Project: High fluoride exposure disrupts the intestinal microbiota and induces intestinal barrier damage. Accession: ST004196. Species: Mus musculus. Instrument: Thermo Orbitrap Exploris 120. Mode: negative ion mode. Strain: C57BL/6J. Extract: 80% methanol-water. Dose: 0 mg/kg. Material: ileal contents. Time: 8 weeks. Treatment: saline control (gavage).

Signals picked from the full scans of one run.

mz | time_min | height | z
406.978 | 0.60 | 2.1e6 | -
194.103 | 0.60 | 1.6e6 | -
207.968 | 0.60 | 1.5e6 | -
236.015 | 0.60 | 1.3e6 | -
425.038 | 0.60 | 9.2e5 | -
320.100 | 0.60 | 8.2e5 | -
564.996 | 0.61 | 3.6e6 | -
433.973 | 0.61 | 2.9e6 | -
426.023 | 0.61 | 2.8e6 | -
315.024 | 0.61 | 2.1e6 | -
273.070 | 0.61 | 2.0e6 | -
287.049 | 0.61 | 1.9e6 | -
279.076 | 0.61 | 1.9e6 | -
325.125 | 0.61 | 1.8e6 | -
214.033 | 0.61 | 1.8e6 | -
580.970 | 0.61 | 1.7e6 | -
74.025 | 0.61 | 1.7e6 | -
439.054 | 0.61 | 1.6e6 | -
300.081 | 0.61 | 1.6e6 | -
273.112 | 0.61 | 1.4e6 | -
295.000 | 0.61 | 1.4e6 | -
462.019 | 0.61 | 1.2e6 | -
334.125 | 0.61 | 9.1e5 | -
711.992 | 0.61 | 8.7e5 | -
360.144 | 0.61 | 8.5e5 | -
484.055 | 0.61 | 7.2e5 | -
320.157 | 0.61 | 6.9e5 | -
311.109 | 0.61 | 6.3e5 | -
566.992 | 0.61 | 6.2e5 | -
435.970 | 0.61 | 5.8e5 | -
727.967 | 0.61 | 5.5e5 | -
337.059 | 0.61 | 5.0e5 | -
668.028 | 0.61 | 2.7e6 | -
440.038 | 0.61 | 2.6e6 | -
301.065 | 0.61 | 2.0e6 | -
558.988 | 0.61 | 1.8e6 | -
468.081 | 0.61 | 1.8e6 | -
690.011 | 0.61 | 1.5e6 | -
646.113 | 0.61 | 1.4e6 | -
309.016 | 0.61 | 1.3e6 | -
270.076 | 0.61 | 1.3e6 | -
374.159 | 0.61 | 1.1e6 | -
315.080 | 0.61 | 1.1e6 | -
125.007 | 0.61 | 1.0e6 | -
545.009 | 0.61 | 9.8e5 | -
354.116 | 0.61 | 9.5e5 | -
670.024 | 0.61 | 7.9e5 | -
115.003 | 0.61 | 6.5e5 | -
570.129 | 0.61 | 6.3e5 | -
593.095 | 0.61 | 6.2e5 | -
343.123 | 0.61 | 4.9e5 | -
181.028 | 0.61 | 4.8e5 | -
771.061 | 0.62 | 2.9e6 | 1
624.132 | 0.62 | 2.1e6 | -
537.006 | 0.62 | 1.7e6 | -
88.040 | 0.62 | 1.7e6 | -
793.043 | 0.62 | 1.2e6 | -
571.113 | 0.62 | 1.1e6 | -
749.145 | 0.62 | 1.1e6 | -
328.962 | 0.62 | 9.8e5 | -
288.974 | 0.62 | 8.1e5 | -
918.057 | 0.62 | 7.9e5 | -
662.020 | 0.62 | 7.3e5 | -
349.183 | 0.62 | 6.7e5 | -
411.992 | 0.62 | 6.4e5 | -
548.147 | 0.62 | 6.2e5 | -
795.041 | 0.62 | 5.8e5 | -
874.157 | 0.62 | 5.6e5 | -
475.958 | 0.62 | 5.3e5 | -
202.083 | 0.62 | 5.1e5 | -
874.094 | 0.62 | 2.0e6 | 1
257.044 | 0.62 | 1.7e6 | -
205.082 | 0.62 | 1.7e6 | -
321.141 | 0.62 | 1.6e6 | -
727.164 | 0.62 | 1.5e6 | -
423.133 | 0.62 | 1.5e6 | -
286.060 | 0.62 | 1.5e6 | -
896.075 | 0.62 | 1.4e6 | -
175.072 | 0.62 | 1.3e6 | -
674.145 | 0.62 | 1.1e6 | -
307.125 | 0.62 | 1.1e6 | -
477.135 | 0.62 | 9.8e5 | -
312.093 | 0.62 | 9.7e5 | -
102.056 | 0.62 | 9.3e5 | -
799.160 | 0.62 | 8.3e5 | -
852.179 | 0.62 | 8.1e5 | -
411.074 | 0.62 | 6.5e5 | -
898.074 | 0.62 | 5.4e5 | -
696.129 | 0.62 | 5.1e5 | -
999.110 | 0.62 | 5.1e5 | -
539.002 | 0.62 | 5.1e5 | -
513.112 | 0.62 | 5.0e5 | -
821.142 | 0.62 | 4.6e5 | -
549.131 | 0.63 | 2.4e6 | -
326.108 | 0.63 | 1.9e6 | -
204.004 | 0.63 | 1.7e6 | -
128.035 | 0.63 | 1.6e6 | -
498.113 | 0.63 | 1.3e6 | 1
217.048 | 0.63 | 9.0e5 | -
785.056 | 0.63 | 6.0e5 | -
